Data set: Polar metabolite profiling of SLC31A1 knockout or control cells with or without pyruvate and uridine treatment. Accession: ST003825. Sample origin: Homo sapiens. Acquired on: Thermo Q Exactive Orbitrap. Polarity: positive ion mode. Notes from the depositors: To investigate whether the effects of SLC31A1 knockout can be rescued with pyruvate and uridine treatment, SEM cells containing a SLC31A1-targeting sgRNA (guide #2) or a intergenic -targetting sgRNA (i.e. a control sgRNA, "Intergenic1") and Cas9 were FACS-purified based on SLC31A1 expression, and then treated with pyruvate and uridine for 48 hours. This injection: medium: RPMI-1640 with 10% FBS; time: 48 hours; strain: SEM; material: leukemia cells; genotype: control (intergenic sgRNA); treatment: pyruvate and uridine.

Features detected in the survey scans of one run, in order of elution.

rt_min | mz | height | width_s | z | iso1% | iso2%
12.64 | 427.086 | 2.8e4 | 32 | - | - | -
12.67 | 405.008 | 8.8e4 | 15 | - | - | -
12.67 | 396.075 | 6.9e4 | 17 | - | - | -
12.67 | 603.022 | 3.7e4 | 11 | - | - | -
12.67 | 387.053 | 2.8e4 | 65 | - | - | -
12.67 | 144.077 | 2.6e4 | 37 | - | - | -
12.69 | 386.995 | 7.8e4 | 15 | - | - | -
12.69 | 394.096 | 6.7e4 | 15 | - | - | -
12.69 | 539.086 | 3.1e4 | 40 | - | - | -
12.72 | 331.029 | 1.3e5 | 17 | - | - | -
12.72 | 598.067 | 1.1e5 | 12 | - | - | -
12.72 | 393.003 | 9.1e4 | 20 | - | - | -
12.74 | 523.998 | 2.8e4 | 20 | - | - | -
12.77 | 347.071 | 1.7e5 | 15 | - | - | -
12.77 | 369.053 | 2.7e4 | 11 | - | - | -
12.79 | 230.113 | 1.5e5 | 143 | - | - | -
12.82 | 161.128 | 3.5e5 | 23 | 1 | 8 | -
12.82 | 600.139 | 4.4e4 | 95 | - | - | -
12.82 | 706.077 | 3.9e4 | 20 | - | - | -
12.82 | 552.120 | 3.5e4 | 57 | - | - | -
12.85 | 520.104 | 1.5e5 | 20 | - | - | -
12.85 | 144.102 | 1.3e5 | 23 | - | - | -
12.85 | 557.072 | 3.7e4 | 23 | - | - | -
12.85 | 528.119 | 2.7e4 | 28 | - | - | -
12.87 | 556.140 | 5.9e4 | 26 | - | - | -
12.87 | 348.055 | 3.0e4 | 31 | - | - | -
12.87 | 373.036 | 2.8e4 | 46 | - | - | -
12.87 | 561.099 | 2.7e4 | 48 | - | - | -
12.90 | 368.081 | 3.8e4 | 35 | - | - | -
12.95 | 172.982 | 8.0e4 | 20 | - | - | -
12.95 | 377.010 | 3.4e4 | 28 | - | - | -
12.95 | 519.097 | 3.0e4 | 82 | - | - | -
12.95 | 525.083 | 2.7e4 | 20 | - | - | -
12.97 | 361.036 | 2.1e5 | 34 | 1 | 13 | -
12.97 | 339.054 | 1.5e5 | 29 | 1 | 13 | -
12.97 | 356.081 | 1.3e5 | 23 | - | - | -
12.97 | 533.114 | 4.2e4 | 15 | - | - | -
12.97 | 292.066 | 3.0e4 | 15 | - | - | -
12.97 | 491.063 | 2.6e4 | 83 | - | - | -
13.00 | 202.119 | 4.0e4 | 97 | - | - | -
13.03 | 457.058 | 3.4e4 | 63 | - | - | -
13.05 | 175.144 | 2.6e4 | 25 | - | - | -
13.05 | 678.124 | 2.6e4 | 12 | - | - | -
13.08 | 391.047 | 4.3e4 | 20 | - | - | -
13.08 | 386.091 | 2.8e4 | 25 | - | - | -
13.10 | 158.118 | 2.7e4 | 88 | - | - | -
13.13 | 234.982 | 9.3e4 | 23 | - | - | -
13.13 | 602.149 | 2.8e4 | 36 | - | - | -
13.15 | 338.071 | 1.5e5 | 19 | 1 | 13 | -
13.18 | 343.026 | 1.1e5 | 15 | - | - | -
13.18 | 828.252 | 4.3e4 | 17 | - | - | -
13.21 | 406.096 | 6.0e4 | 17 | - | - | -
13.28 | 347.071 | 1.2e5 | 15 | 1 | 21 | -
13.28 | 139.018 | 7.9e4 | 414 | - | - | -
13.31 | 382.013 | 4.3e4 | 15 | - | - | -
13.33 | 276.071 | 2.4e5 | 12 | 1 | 12 | -
13.33 | 194.045 | 2.3e5 | 12 | 1 | 10 | -
13.33 | 212.055 | 1.7e5 | 12 | 1 | 10 | -
13.33 | 286.055 | 1.4e5 | 12 | 1 | 13 | -
13.33 | 258.060 | 1.2e5 | 12 | - | - | -
13.33 | 380.128 | 8.9e4 | 11 | - | - | -
13.33 | 339.102 | 5.7e4 | 12 | - | - | -
13.33 | 441.133 | 4.6e4 | 14 | - | - | -
13.33 | 988.524 | 4.5e4 | 25 | - | - | -
13.33 | 385.071 | 4.5e4 | 14 | - | - | -
13.33 | 489.086 | 3.7e4 | 19 | - | - | -
13.33 | 362.029 | 3.6e4 | 12 | - | - | -
13.33 | 654.128 | 3.4e4 | 17 | - | - | -
13.33 | 176.034 | 3.4e4 | 12 | - | - | -
13.33 | 687.104 | 3.3e4 | 8 | - | - | -
13.33 | 400.052 | 3.0e4 | 11 | - | - | -
13.33 | 407.053 | 2.8e4 | 9 | - | - | -
13.33 | 73.902 | 2.7e4 | 8 | - | - | -
13.36 | 366.039 | 2.1e5 | 15 | - | - | -
13.36 | 184.181 | 1.7e5 | 457 | - | - | -
13.36 | 988.643 | 7.3e4 | 15 | - | - | -
13.36 | 660.170 | 5.6e4 | 9 | - | - | -
13.36 | 240.050 | 4.3e4 | 12 | - | - | -
13.36 | 388.021 | 4.1e4 | 15 | - | - | -
13.36 | 166.050 | 4.0e4 | 19 | - | - | -
13.36 | 425.139 | 3.7e4 | 11 | - | - | -
13.36 | 988.582 | 3.4e4 | 29 | - | - | -
13.36 | 129.018 | 2.7e4 | 12 | - | - | -
13.36 | 156.029 | 2.7e4 | 34 | - | - | -
13.36 | 681.094 | 2.6e4 | 6 | - | - | -
13.39 | 111.092 | 3.0e5 | 665 | - | - | -
13.39 | 322.060 | 4.3e4 | 9 | - | - | -
13.39 | 152.034 | 3.5e4 | 17 | - | - | -
13.41 | 456.097 | 9.1e4 | 17 | - | - | -
13.41 | 503.064 | 5.5e4 | 90 | - | - | -
13.41 | 174.076 | 3.7e4 | 408 | - | - | -
13.41 | 461.053 | 2.8e4 | 28 | - | - | -
13.44 | 203.103 | 3.0e5 | 59 | - | - | -
13.49 | 481.081 | 7.5e4 | 25 | - | - | -
13.52 | 246.181 | 1.3e5 | 22 | - | - | -
13.52 | 443.093 | 2.8e4 | 25 | - | - | -
13.54 | 204.106 | 2.8e4 | 65 | - | - | -
13.57 | 84.081 | 3.3e4 | 34 | - | - | -
13.59 | 154.124 | 1.0e5 | 22 | - | - | -
13.59 | 136.100 | 5.7e4 | 19 | - | - | -
